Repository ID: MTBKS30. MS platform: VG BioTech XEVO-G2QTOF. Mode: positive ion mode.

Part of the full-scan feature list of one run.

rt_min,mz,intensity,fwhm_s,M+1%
0.28,97.968,9.4e1,2,-
0.30,97.965,7.5e1,3,-
0.41,97.971,6.9e1,3,-
0.45,97.966,6.7e1,4,-
0.53,141.956,8.1e1,8,-
1.29,132.138,2.6e2,2,-
1.49,111.007,2.2e1,7,-
1.57,121.063,4.3e1,3,-
1.83,121.065,7.7e2,5,-
1.83,77.038,4.8e1,3,-
2.05,151.074,5.3e2,3,-
2.06,119.046,6.1e1,3,-
2.15,163.038,4.2e2,4,-
2.16,135.040,9.6e1,7,-
2.19,117.034,1.2e2,5,-
2.20,135.044,7.3e1,6,-
2.28,120.080,7.8e2,3,-
2.39,163.039,2.5e3,5,-
2.39,234.111,4.6e2,4,-
2.39,117.033,2.1e2,4,-
2.55,163.033,6.2e1,4,-
2.67,163.038,8.9e2,6,-
2.89,447.113,5.0e2,5,-
3.07,145.028,1.3e3,4,8
3.08,163.039,1.1e4,5,12
3.08,355.105,5.7e2,4,-
3.08,117.033,5.0e2,3,-
3.08,356.096,9.3e1,4,-
3.08,107.046,8.1e1,3,-
3.09,135.044,8.4e2,4,-
3.09,89.041,1.2e2,5,-
3.10,89.036,1.3e2,4,-
3.40,163.038,1.3e3,5,-
3.47,95.086,2.8e2,3,-
3.47,189.127,7.7e1,3,-
3.47,147.114,1.5e2,3,-
3.47,161.131,1.1e2,2,-
3.48,107.083,7.1e1,3,-
3.86,648.211,5.3e3,4,-
3.86,630.202,2.3e3,3,-
3.86,509.180,9.7e2,4,-
3.86,613.192,7.2e1,3,-
3.87,473.173,6.9e1,5,-
3.88,481.190,6.0e1,3,-
3.88,649.215,4.1e3,4,39
3.88,631.204,1.7e3,4,35
3.88,122.025,2.4e2,3,-
3.88,510.175,2.1e2,4,-
3.88,492.186,1.3e2,4,-
3.88,584.197,6.6e1,4,-
3.89,510.185,7.6e2,3,-
3.90,507.158,9.0e1,4,-
3.90,187.076,3.6e1,4,-
3.92,122.028,1.2e2,2,-
4.16,315.142,1.7e2,2,-
4.21,177.055,6.0e2,2,-
4.61,651.243,6.6e1,3,-
4.64,631.184,6.2e1,3,-
4.65,155.085,3.7e1,4,-
4.66,473.146,9.2e1,4,-
4.66,630.201,1.2e3,3,34
4.66,632.213,5.7e2,3,39
4.66,650.220,5.6e2,4,24
4.66,509.191,3.7e2,3,-
4.66,491.169,3.0e2,4,-
4.66,481.189,1.3e2,3,-
4.66,445.165,9.7e1,3,-
4.66,633.234,8.8e1,2,-
4.66,632.184,8.4e1,3,-
4.67,648.212,1.8e3,3,-
4.67,509.181,1.3e3,2,45
4.67,649.207,5.4e2,3,-
4.67,650.229,2.9e2,4,45
4.67,510.180,2.9e2,3,-
4.67,491.176,2.6e2,4,-
4.74,509.174,5.4e2,3,-
4.74,630.194,4.1e2,5,36
4.78,648.213,4.1e3,2,-
4.78,491.159,5.7e1,6,-
4.78,510.192,2.6e2,3,-
4.79,649.216,2.9e3,2,43
4.79,491.184,1.3e2,5,-
4.79,529.199,5.7e1,2,-
4.80,527.160,5.4e1,4,-
4.81,122.026,6.8e2,2,-
4.81,631.218,1.2e2,3,-
4.81,492.172,6.5e1,6,-
4.83,171.083,9.1e1,3,-
4.83,481.191,8.3e1,5,-
4.84,509.183,1.8e3,2,19
4.84,691.228,5.3e2,2,-
4.85,648.212,1.8e3,1,-
4.85,630.198,2.4e2,6,-
4.86,491.177,1.1e2,2,-
4.91,649.218,1.5e3,3,35
5.05,491.190,8.3e1,4,-
5.06,510.182,1.2e2,3,-
5.07,509.172,2.1e2,4,-
5.08,527.192,2.9e2,3,-
5.08,467.169,5.7e1,4,-
5.16,491.168,1.8e2,5,-
5.16,481.187,9.4e1,7,-
5.23,509.184,7.8e2,2,-
5.27,465.192,1.2e2,3,-
5.30,591.148,5.9e2,4,-
5.30,493.194,1.9e2,4,-
5.30,451.176,1.5e2,4,-
5.31,159.078,7.1e1,4,-
5.32,591.157,1.1e3,4,-
5.33,493.179,4.0e2,6,-
5.35,511.212,1.7e2,4,-
5.50,625.163,3.1e2,7,-
5.50,499.198,1.9e2,6,-
5.50,429.151,4.2e1,6,-
5.55,626.151,8.1e1,9,-
5.56,607.158,5.5e1,6,-
5.59,509.175,3.2e2,2,-
5.69,510.187,2.5e2,3,25
5.70,491.161,1.0e2,4,-
5.70,463.169,8.6e1,3,-
5.71,509.184,6.4e2,3,-
5.71,527.186,3.5e2,4,-
5.72,491.168,1.7e2,3,40
5.72,528.201,9.6e1,4,-
5.73,481.173,3.0e1,5,-
5.85,483.201,1.5e3,8,32
5.85,465.192,1.4e2,4,33
5.85,441.149,8.2e1,7,-
6.24,511.196,6.0e2,10,-
6.35,544.222,1.3e2,2,-
6.60,491.169,1.1e2,2,-
6.62,145.062,7.4e1,4,-
6.63,493.185,7.7e2,3,28
6.63,171.081,3.4e1,3,-
6.63,431.173,2.5e1,3,-
6.63,187.076,1.4e2,2,-
6.63,161.094,6.0e1,2,-
6.64,494.195,2.5e2,3,-
7.46,149.024,1.5e2,3,-
7.73,512.197,4.2e2,5,-
9.13,184.076,2.0e2,2,-
10.87,283.266,1.2e2,2,-
11.18,142.121,7.6e1,4,-
11.25,224.167,2.0e2,3,-
11.58,149.932,1.2e2,6,-
11.63,147.930,1.6e2,8,-
11.65,108.905,4.8e1,12,-
11.66,149.927,1.4e2,4,-
11.78,149.929,1.0e2,5,-
11.80,108.901,7.3e1,2,-
11.83,149.933,1.4e2,4,-
11.98,149.930,2.3e2,5,-
12.32,108.903,6.6e1,6,-
12.63,106.903,6.0e1,5,-
13.32,97.970,8.2e1,8,-
13.47,97.969,1.9e2,2,-
13.47,141.960,1.1e2,3,-
13.49,141.956,9.8e1,7,-
13.75,141.956,1.2e2,3,-
13.77,97.968,1.6e2,5,-
13.86,97.972,1.1e2,8,-
13.95,141.959,9.6e1,4,-
14.05,141.956,9.3e1,5,-
14.08,141.964,3.8e1,4,-
14.20,141.961,9.2e1,5,-
14.24,97.968,1.2e2,10,-
14.31,141.961,8.3e1,2,-
14.44,97.970,1.3e2,4,-
14.47,141.958,8.0e1,1,-
14.52,97.969,1.2e2,3,-
14.59,141.955,7.7e1,5,-
14.68,97.971,9.0e1,2,-
14.79,97.969,5.7e1,2,-
14.85,97.968,7.5e1,6,-
14.86,97.973,5.7e1,4,-
14.93,141.962,7.2e1,3,-
